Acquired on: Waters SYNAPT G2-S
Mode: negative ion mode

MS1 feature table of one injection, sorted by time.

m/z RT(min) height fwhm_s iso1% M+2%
434.216 4.48 2.6e2 7 - -
527.046 4.48 2.5e2 16 - -
273.170 4.50 2.4e3 5 11 -
380.174 4.50 1.2e3 12 25 -
570.281 4.50 1.1e3 3 - -
429.211 4.50 6.1e2 14 - -
371.134 4.50 2.9e2 11 - -
177.001 4.50 2.8e2 4 - -
243.123 4.51 2.5e3 4 - -
212.002 4.51 1.6e3 24 - -
155.107 4.51 1.3e3 5 - -
231.123 4.51 9.0e2 10 - -
427.196 4.51 8.6e2 25 22 -
352.110 4.51 7.0e2 4 - -
469.111 4.51 6.8e2 4 - -
403.200 4.51 5.2e2 7 - -
242.996 4.51 5.0e2 15 - -
164.072 4.51 4.5e2 15 - -
365.017 4.51 4.4e2 6 - -
377.182 4.51 3.5e2 6 - -
198.113 4.53 2.8e3 6 - -
575.273 4.53 2.3e3 4 29 -
844.428 4.53 2.2e3 4 - -
850.444 4.53 2.2e3 4 45 -
387.166 4.53 2.0e3 6 16 -
368.080 4.53 1.5e3 5 39 -
716.292 4.53 1.3e3 5 - -
398.113 4.53 1.3e3 5 29 -
378.156 4.53 1.1e3 5 - -
234.973 4.53 9.5e2 38 - -
590.230 4.53 6.4e2 4 - -
656.331 4.53 6.3e2 4 - -
206.155 4.53 6.3e2 5 - -
291.091 4.53 5.7e2 11 - -
224.165 4.53 5.2e2 4 - -
326.114 4.53 4.8e2 6 - -
223.101 4.53 4.2e2 4 - -
413.077 4.53 3.8e2 4 - -
257.082 4.53 3.3e2 4 - -
489.260 4.53 3.2e2 4 - -
